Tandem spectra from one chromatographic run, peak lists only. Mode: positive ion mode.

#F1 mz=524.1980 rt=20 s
119.0497   84
123.0445   176
136.0760   907
137.0791   78
147.0443   133
163.0593   20
165.0549   999
166.0585   108
182.0815   930
183.0855   114
273.0942   430
274.0977   47

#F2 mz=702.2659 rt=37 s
127.0398   44
145.0495   124
163.0603   476
164.0622   31
272.0674   26
325.1130   158
326.1150   48
343.1235   54
362.0966   42
365.1062   999
366.1051   44

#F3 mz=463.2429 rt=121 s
91.0564   70
119.0495   92
129.0671   54
129.1011   101
136.0765   999
137.0809   48
181.0991   49
211.1194   69
215.1393   145
239.1476   43
240.1367   114
292.1277   52
299.1377   95
350.1762   34

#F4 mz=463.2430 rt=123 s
84.0475   39
91.0558   32
119.0469   90
128.0833   32
129.0666   44
129.1024   189
136.0768   999
136.1333   33
137.0781   92
146.0923   44
147.0450   41
181.0976   103
211.1181   40
215.1390   183
239.1142   43
239.1499   117
240.1282   84
292.1251   46
299.1352   125
343.2376   63
350.1835   36

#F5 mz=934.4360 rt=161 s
199.1104   144
282.1426   144
300.1550   178
302.1341   124
401.2022   90
429.1991   286
452.2153   176
470.2232   185
500.2390   310
501.2416   128
581.2671   102
599.2736   216
599.3047   291
600.3016   102
617.2790   231
652.2935   140
670.3049   356
671.3088   107
688.3110   565
689.3205   183
746.3560   730
747.3596   263
751.3658   116
769.3701   270
770.3824   147
787.3794   507
788.3877   213
934.4373   999

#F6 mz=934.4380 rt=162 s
264.1323   92
282.1439   187
300.1561   147
302.1370   138
401.1995   150
411.1910   134
429.1990   306
452.2116   95
470.2244   134
500.2363   359
501.2372   151
581.2621   170
599.2978   315
600.2865   133
617.2782   127
652.2881   166
670.3062   294
671.3143   109
688.3171   378
689.3225   135
746.3584   666
747.3599   260
751.3633   107
769.3801   191
770.3736   135
787.3842   435
788.3854   151
934.4394   999

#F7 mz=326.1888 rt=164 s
72.0839   156
84.0476   51
84.0822   213
104.0525   82
129.1020   999
130.1037   49
155.1170   75
210.1628   48
216.1330   285
227.0845   48
256.1671   62
276.1566   86
315.2081   51

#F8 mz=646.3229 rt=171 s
172.1079   92
175.1191   92
226.0811   67
226.1229   62
244.0923   154
255.1442   56
271.1705   60
311.1859   54
340.1646   52
357.1749   50
411.1946   63
482.2296   52
515.3302   50
518.2651   60
527.2914   247
528.2953   106
627.3668   65
644.0081   227
644.3736   999

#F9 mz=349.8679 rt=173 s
72.0826   134
84.0446   25
84.0825   185
104.0540   135
110.0965   45
129.1029   999
130.1054   86
139.0857   25
144.0457   28
155.0816   31
155.1178   155
157.0982   50
158.1012   42
183.1485   27
189.0703   53
198.1246   39
199.1071   35
201.0869   29
203.1243   43
212.1407   21
216.1337   225
217.1395   31
228.1729   49
240.1344   56
256.1686   23
297.1910   38
315.2020   37
347.1949   55

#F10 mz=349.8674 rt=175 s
72.0838   84
84.0826   128
104.0541   137
105.0643   42
129.1029   999
130.1062   71
155.1186   147
198.1237   92
216.1369   180
228.1740   48
315.2047   48

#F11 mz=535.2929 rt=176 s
84.0461   238
84.0822   185
110.0723   622
129.1025   572
130.0503   724
133.0605   374
147.0762   999
170.0445   207
217.1337   493
221.1401   430
224.1745   211
230.1147   188
235.1194   272
244.0943   336
245.1290   642
248.1245   639
275.1716   249
279.1469   330
298.1876   289
316.1653   580
333.1924   194
351.2499   269
361.2342   535
364.1775   386
376.1939   190
379.2455   910
380.2505   270
444.2240   200

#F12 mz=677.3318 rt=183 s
129.0666   86
148.0612   139
150.0588   70
173.1294   222
187.1095   131
187.1446   999
188.1472   107
215.1033   96
215.1392   716
216.1416   84
217.0822   335
247.1292   302
288.1562   89
298.1789   64
316.1517   205
316.1863   196
399.1848   58
413.2026   193
417.1982   66
431.2148   460
432.2149   98
463.2029   218
502.2867   165
512.2714   139
530.2822   241
531.2873   86
659.3243   69
677.3359   200

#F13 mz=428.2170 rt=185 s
70.0670   246
84.0460   236
101.0724   220
110.0720   883
155.0931   278
166.0620   276
183.1497   168
207.1240   255
217.1184   477
235.1195   305
237.1261   163
241.1128   189
252.0792   176
266.1249   476
269.1070   999
270.1088   188
294.1215   154
296.1593   145
302.1441   455
316.1426   140
324.6548   302
345.1673   189
363.1779   418
380.1732   599
380.6736   182
391.1700   154
397.1644   660
398.1668   170

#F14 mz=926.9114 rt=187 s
121.0278   68
126.0550   59
138.0534   50
167.0349   143
179.0346   57
186.0764   98
197.0453   121
204.0885   107
214.0703   81
215.0558   83
232.0848   45
256.0830   76
274.0927   999
275.0961   144
292.1037   324
329.1813   185
428.2529   83
495.1812   46
529.2949   82
681.3524   43
699.3732   66
717.3753   53
752.3943   55
770.4014   124
771.4041   57
788.4125   69
905.4955   233
906.4988   183

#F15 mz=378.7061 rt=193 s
70.0674   105
84.0828   159
88.0435   63
110.0728   999
111.0782   62
120.0811   155
129.1024   559
166.0621   156
176.1196   89
184.1082   55
197.1682   57
209.0920   179
223.1561   114
224.1752   120
226.1192   68
233.1404   71
234.1231   143
235.1208   75
243.0883   105
244.1295   54
251.1514   142
252.1701   77
263.1410   335
294.1546   70
336.1700   74
339.2061   70
351.2524   54
377.1486   53

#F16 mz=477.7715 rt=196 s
70.0671   328
84.0825   283
86.0982   783
87.0568   133
87.1004   78
116.0344   113
126.0565   90
129.1027   829
130.1054   71
133.0613   903
157.1338   999
158.1368   133
167.1180   91
171.1131   156
181.0974   167
185.1284   144
187.1436   104
195.1142   119
199.1075   104
203.1018   84
226.1199   74
226.1547   321
257.1973   88
323.2083   107
354.1738   78
354.2473   78
451.3027   88
468.7660   75

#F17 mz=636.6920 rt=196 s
70.0678   122
86.0979   455
129.1027   229
133.0604   668
157.1336   999
158.1372   99
171.1128   221
181.0984   207
185.1283   261
187.1452   131
199.1082   239
226.1538   134
229.1174   96
246.1448   271
294.1796   91
323.2074   108
444.2443   290
445.2470   91
519.2919   106
569.8127   89
575.3087   170
583.8099   314
584.3136   214
591.8270   96
618.3380   95
626.3528   177
626.8563   167
632.3412   109

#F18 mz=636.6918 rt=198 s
70.0673   218
86.0979   570
129.1014   258
133.0614   935
157.1339   999
158.1365   145
171.1124   215
181.0975   357
185.1285   215
187.1427   225
199.1080   218
226.1542   277
229.1178   103
231.0981   111
246.1447   315
312.1911   129
323.2051   113
427.2152   101
444.2472   314
451.3044   127
574.8073   125
575.3090   101
583.8139   290
584.3090   211
626.3590   163
626.8552   183
631.8481   102
632.3466   136

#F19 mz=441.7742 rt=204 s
70.0673   103
84.0450   97
84.0826   199
86.0978   587
87.0569   81
129.1025   750
133.0610   573
155.1169   82
169.1338   860
170.1380   129
197.1286   961
197.1653   77
198.1329   93
239.1497   503
240.1350   412
246.1470   85
254.1475   90
268.1653   999
269.1664   213
308.1982   94
311.1693   108
351.2376   81
353.2209   185
353.2556   117
381.2489   233
382.2544   91
408.2616   98
424.2556   140

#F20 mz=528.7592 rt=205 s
86.0979   213
87.0538   70
91.0575   65
133.0613   779
136.0761   928
137.0775   90
143.1168   190
157.0982   151
167.0836   89
171.1162   107
185.0918   126
202.1188   93
209.1034   81
227.1134   999
228.1192   77
229.1196   95
233.1312   75
244.1402   410
246.1433   99
261.1216   68
330.1441   70
347.1695   68
348.1562   142
362.1808   73
365.1844   100
379.2099   128
390.1769   202
407.2038   232

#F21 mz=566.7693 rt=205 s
120.0803   359
129.1028   240
136.0758   999
137.0796   97
147.0774   88
199.1081   169
207.1130   543
208.1177   101
227.1027   107
233.1279   49
234.1070   100
235.1073   298
236.1097   47
240.1351   150
244.1315   47
261.1255   49
268.1284   44
283.1480   180
311.1416   54
337.1870   48
355.1960   156
356.1990   67
362.2020   199
363.2029   60
382.1799   49
442.2315   83
491.2447   68
518.2668   48

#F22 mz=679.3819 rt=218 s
70.0677   25
129.1026   49
130.0498   36
147.0774   170
169.1302   26
183.1519   26
196.1341   40
198.1259   27
216.0969   30
216.1335   37
226.1208   31
227.1030   63
230.1384   36
233.1300   38
244.1290   999
245.1310   170
354.2017   29
425.2432   36
460.2650   25
466.2583   24
524.3170   25
530.2985   34
637.8156   38
637.8607   38
643.3741   48
652.3644   59
652.8606   53
653.3722   36

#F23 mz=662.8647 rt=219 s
70.0677   56
141.0649   165
158.0932   781
159.0950   68
183.1494   381
184.1529   75
186.0873   999
187.0906   98
199.1067   55
211.1428   210
212.1482   49
215.1378   42
226.1178   230
257.1602   61
267.1452   54
268.1290   165
285.1553   659
286.1581   117
294.1819   56
312.1924   199
365.2018   56
401.1761   43
415.7224   57
520.7922   250
521.2917   187
521.7886   53
531.2860   42
570.3280   50

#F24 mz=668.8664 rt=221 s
86.0981   270
101.0718   114
129.1023   161
133.0614   355
136.0761   999
137.0794   104
169.1330   122
197.1281   119
199.1804   99
229.1199   68
239.1511   113
240.1333   128
246.1443   259
257.1244   140
257.1602   72
268.1659   300
292.1296   123
299.1389   542
300.1425   113
327.1338   170
368.1950   78
381.2492   189
396.2596   100
455.1916   174
472.2197   67
509.3442   127
546.3004   78
583.2518   112

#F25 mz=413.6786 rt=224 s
86.0980   400
95.0629   73
110.0723   999
132.1015   211
136.0748   211
143.1174   287
148.0746   103
179.0947   144
188.0705   119
207.0867   317
224.1173   120
233.1400   98
235.0785   71
251.1489   133
257.1369   148
285.1391   71
290.1601   259
291.1679   81
305.0635   77
308.1737   146
320.1700   89
342.1567   361
352.1393   89
354.1568   71
359.1827   65
370.1562   75
377.1936   248
387.1812   73

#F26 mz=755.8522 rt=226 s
86.0979   85
130.0489   208
136.0758   999
137.0794   159
147.0759   432
148.0809   43
216.1201   58
227.1132   89
244.1333   196
250.1180   48
278.1143   63
285.1607   48
293.1138   80
299.1374   66
310.1399   432
311.1387   91
327.1340   46
379.2091   95
406.1856   58
407.2049   61
462.7240   63
519.7550   75
520.2621   44
591.2908   74
601.2907   193
601.7876   106
602.2883   57
754.3508   100

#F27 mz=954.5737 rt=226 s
274.0922   8
326.1718   11
327.2145   12
375.1612   15
414.2379   10
482.2976   15
541.3326   11
806.4576   9
841.4873   11
842.4861   10
954.5730   999

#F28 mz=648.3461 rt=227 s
72.0831   87
84.0473   89
86.0982   170
126.0549   76
129.1043   82
130.0506   658
147.0761   999
155.0822   140
185.1648   697
195.1135   109
198.0880   175
213.1597   373
227.1036   113
246.1443   204
252.1340   85
266.1146   156
324.1546   365
340.1925   76
363.1700   92
381.1778   136
409.2476   82
437.2386   175
494.2612   154
516.7681   89
551.2806   85
623.3046   103
634.3193   89
635.3206   76

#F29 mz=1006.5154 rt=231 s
243.1078   202
258.1104   59
355.1252   61
372.1465   255
399.2003   69
401.2484   74
485.2349   160
495.2488   79
496.2494   60
512.2795   140
528.2410   75
556.2696   80
596.3043   91
613.3226   101
623.3195   77
624.3061   122
641.3176   330
642.3259   137
695.3332   63
712.3654   110
713.3670   77
737.3932   65
754.4050   218
808.4412   90
825.4503   289
826.4402   86
877.4392   61
1006.5156   999

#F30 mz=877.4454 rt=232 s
173.1277   340
187.1413   197
201.1222   459
215.1377   329
247.1270   221
284.1582   705
285.1616   149
302.1688   999
303.1718   200
316.1475   182
316.1832   159
330.1631   170
385.2095   150
397.2426   463
415.2509   294
431.2080   435
463.1997   256
498.2887   292
516.3001   424
530.2785   200
613.3164   371
631.3254   571
632.3243   181
702.3975   161
712.3809   290
730.3923   441
731.3955   237
877.4448   606

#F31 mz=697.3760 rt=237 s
86.0976   141
175.1188   183
201.1229   576
226.1181   124
229.1166   145
288.2027   81
311.2086   82
387.2714   95
477.7897   191
478.2904   113
491.7877   169
492.2888   136
500.3596   86
534.3312   221
534.8325   192
535.3361   69
539.3218   98
590.8751   153
591.3754   111
628.4134   170
639.3817   101
639.8760   120
640.3786   84
648.3877   999
648.8885   912
649.3893   366
649.8903   81
697.3748   708

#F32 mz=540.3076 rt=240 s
70.0674   112
86.0983   167
126.0554   57
126.0919   65
141.1028   142
155.1178   271
167.1179   58
183.1136   153
183.1491   175
195.1120   124
200.1394   836
201.1420   106
211.1443   165
215.1385   999
216.1411   141
228.1332   106
294.1793   96
308.1971   182
312.1917   112
365.2188   64
391.2343   115
409.2457   172
426.2724   103
427.2171   69
440.2467   59
519.2860   66
523.2852   55
537.3026   136

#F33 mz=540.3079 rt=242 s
70.0672   57
86.0985   139
141.1019   125
155.1179   240
167.1187   74
169.1358   78
183.1105   146
183.1501   145
195.1143   75
200.1391   781
201.1422   73
211.1435   116
215.1388   999
216.1416   155
228.1342   168
230.1108   80
294.1783   90
308.1971   192
312.1912   79
316.1868   80
391.2344   122
409.2423   208
426.2737   72
440.2548   83
509.3068   77
519.2947   76
537.3038   133
538.3067   99

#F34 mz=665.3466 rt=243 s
70.0685   84
120.0812   508
129.1015   301
136.0758   200
147.0760   108
187.1079   306
200.1365   110
233.1276   999
233.1644   342
234.1291   220
234.1674   102
261.1231   792
261.1563   141
262.1266   154
315.1969   89
341.1824   95
358.2099   96
398.1683   101
405.2144   229
424.1866   462
425.1890   110
495.2236   199
496.2212   100
535.2687   209
535.7707   120
549.3040   87
623.3165   222
624.3190   104

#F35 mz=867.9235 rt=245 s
129.1022   287
132.0772   186
136.0761   129
187.1075   280
226.0827   183
233.1278   229
243.1088   999
244.1277   287
261.1222   344
321.1168   154
341.1490   109
351.1286   158
369.1397   147
373.1500   142
390.1751   896
391.1797   194
424.1853   261
468.1860   174
495.2227   209
498.1982   172
503.2601   234
581.2720   118
611.2809   136
623.3188   145
755.3354   131
840.4055   155
840.9066   185
841.4089   156

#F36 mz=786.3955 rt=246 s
120.0812   99
129.1023   160
132.0766   277
136.0754   127
187.1074   199
209.0553   69
215.1135   74
217.1330   85
226.0817   235
233.1276   253
235.1434   60
243.1082   999
244.1256   245
245.1276   73
261.1228   356
262.1246   63
315.2019   81
373.1504   127
390.1762   703
391.1794   164
424.1857   255
425.1893   79
495.2222   180
503.2602   137
521.2375   66
623.3163   152
624.3198   63
755.3377   64

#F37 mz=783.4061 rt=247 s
120.0814   89
129.1023   152
132.0769   264
136.0751   110
187.1074   186
209.0550   62
215.1131   76
217.1330   88
226.0812   237
233.1271   231
235.1434   67
243.1077   999
244.1264   270
245.1284   94
261.1223   352
263.1379   63
315.2019   83
373.1494   135
390.1761   697
391.1791   119
424.1853   264
495.2216   193
503.2588   116
521.2374   70
623.3159   159
652.3426   75
652.8436   62
755.3380   80

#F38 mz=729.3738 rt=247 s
120.0813   135
129.1016   396
136.0764   226
187.1074   590
200.1390   136
203.1180   108
230.1275   158
231.1121   515
233.1275   790
234.1304   132
248.1382   999
249.1414   124
258.1229   207
261.1230   730
276.1342   705
277.1356   138
315.2020   154
371.2066   210
372.1939   169
389.2177   523
390.2192   119
424.1857   450
425.1896   127
495.2233   285
521.2381   112
623.3162   239
720.3690   122
720.8696   112

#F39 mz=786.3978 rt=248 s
120.0811   122
129.1029   148
132.0773   324
136.0760   188
187.1074   203
200.1401   62
209.0562   87
215.1143   63
217.1342   135
226.0827   238
233.1279   282
235.1436   88
243.1082   999
244.1280   311
245.1285   102
261.1230   390
262.1263   76
315.2030   65
373.1508   140
390.1766   739
391.1795   193
424.1862   247
425.1889   76
495.2257   168
503.2612   124
521.2426   66
623.3184   169
755.3382   70

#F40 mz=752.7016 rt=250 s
70.0681   60
120.0825   137
126.0563   70
147.0779   134
166.0860   121
173.1268   71
195.1142   54
226.1177   56
235.1198   71
244.1294   622
245.1330   117
266.1242   63
274.1197   81
278.1489   132
296.1584   128
341.1809   999
342.1843   225
367.2318   63
377.2195   86
395.2266   180
396.2314   57
516.7294   115
517.2281   97
526.2626   100
542.2192   54
621.7969   106
622.2969   74
670.2790   74

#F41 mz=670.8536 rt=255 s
110.0723   96
120.0819   78
136.0760   222
155.0817   95
173.1287   770
174.1316   76
201.1236   999
202.1268   114
217.1335   226
235.1439   89
245.1285   120
252.1340   68
261.1234   66
270.1207   340
300.1917   450
301.1948   72
317.6697   83
337.2234   191
365.2179   129
439.7321   74
474.2817   75
480.2566   104
502.2774   127
521.2629   80
521.7625   69
537.2779   119
634.3325   642
635.3347   236

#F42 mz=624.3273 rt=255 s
120.0813   102
169.0977   23
199.1075   20
217.1339   39
219.1490   81
227.1022   44
247.1438   35
393.9709   24
475.9933   22
477.9895   37
540.0062   103
558.0175   41
622.0292   999

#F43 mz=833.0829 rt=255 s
70.0685   41
104.0533   36
120.0829   91
131.1177   41
147.0765   87
217.1352   48
227.0998   38
242.1492   52
244.1294   475
245.1331   72
278.1516   115
296.1627   61
323.2061   41
341.1821   999
342.1848   240
367.2378   55
377.2220   52
395.2308   95
526.2703   68
527.2810   37
581.7839   37
637.3013   59
637.8017   36
673.3438   53
685.8295   34
742.3702   89
742.8599   65
743.3689   40

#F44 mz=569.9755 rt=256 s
70.0675   71
120.0816   999
121.0847   105
129.1027   240
133.0620   60
141.1027   154
169.0976   157
186.1238   114
199.1077   190
217.1339   294
218.1371   55
219.1494   604
220.1528   80
227.1025   350
228.1053   44
240.1347   97
245.1287   110
247.1439   248
248.1482   39
316.1651   40
326.1721   148
333.1915   48
360.2244   44
374.1719   41
443.2602   36
462.2348   58
473.2384   42
542.3297   35

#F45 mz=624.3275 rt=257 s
393.9700   23
475.9939   25
477.9896   44
540.0070   119
558.0160   37
622.0293   999

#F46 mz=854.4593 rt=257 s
120.0806   448
169.0973   210
217.1334   376
218.1371   117
219.1506   815
227.1010   217
232.1319   147
245.1283   259
247.1452   784
316.1667   179
318.1825   308
326.1741   148
360.2238   236
415.2301   159
573.8121   421
574.3137   440
574.8062   128
647.3421   194
674.3850   206
695.8719   574
696.3718   573
696.8708   228
731.3922   236
731.8945   328
732.3902   220
788.4284   147
821.4534   176
854.4572   999

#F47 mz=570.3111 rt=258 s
70.0671   90
103.0572   42
120.0821   999
121.0855   91
129.1027   283
141.1019   183
169.0972   203
186.1241   196
199.1093   212
217.1334   387
219.1500   744
220.1527   105
227.1023   444
240.1332   114
245.1280   134
247.1446   305
248.1482   42
316.1672   76
326.1718   189
333.1909   61
360.2231   68
374.1721   55
441.2122   59
444.2184   43
471.2282   41
525.2650   77
542.3387   57
561.3081   56

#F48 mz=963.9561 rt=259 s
147.0776   144
217.1348   172
233.0968   86
234.1086   141
244.1295   999
245.1296   221
279.1338   146
281.1527   135
299.1611   107
309.1462   178
317.1727   115
327.1556   208
378.2033   225
379.2061   105
408.2136   278
426.2242   146
444.2378   135
571.2731   128
652.3494   101
708.3164   131
733.8745   154
734.3768   87
937.4764   126
937.9783   157
955.4880   183
955.9888   283
956.4946   149
963.9491   99

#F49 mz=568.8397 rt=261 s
84.0822   139
86.0984   114
101.0723   142
129.1027   186
132.1020   102
136.0763   999
137.0797   98
181.1347   93
183.1496   286
197.1646   127
211.1443   259
231.1696   103
235.1437   176
247.1066   71
247.1443   90
264.1349   120
292.1294   99
292.1642   88
339.2026   595
340.2058   125
372.2269   85
377.2553   91
387.2389   179
388.2327   84
405.2499   581
406.2532   149
502.2673   186
502.3002   263

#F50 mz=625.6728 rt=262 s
101.0716   32
120.0816   177
191.1173   33
279.1694   47
287.9464   22
289.9419   20
299.2062   22
331.9535   38
393.9706   53
413.9785   38
415.9695   29
455.9885   46
475.9916   40
477.9883   56
478.9918   36
540.0055   160
541.0080   66
547.2188   29
558.0206   69
559.0191   33
593.8063   23
622.0292   999
623.0316   688
624.0336   127

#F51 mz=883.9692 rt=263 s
136.0748   99
147.0746   82
173.1290   224
201.1239   550
202.1264   89
217.1322   98
235.1434   47
244.1290   999
245.1307   225
255.1711   68
261.1202   47
300.1922   618
301.1956   170
337.2232   58
341.1803   97
392.1901   74
463.2530   144
502.2729   50
652.3438   100
652.8460   76
653.3483   69
707.3699   51
733.8732   79
734.3727   59
734.8853   57
816.4321   79
817.4413   60
883.9671   151

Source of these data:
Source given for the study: food metagenome
Acquired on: maXis
Preparation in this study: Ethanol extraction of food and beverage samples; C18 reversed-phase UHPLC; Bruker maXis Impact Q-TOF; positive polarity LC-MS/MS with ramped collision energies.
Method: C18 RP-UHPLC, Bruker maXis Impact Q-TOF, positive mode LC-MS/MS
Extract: ethanol
Material: food and beverage
Study: Global Foodomics dataset 3500
Repository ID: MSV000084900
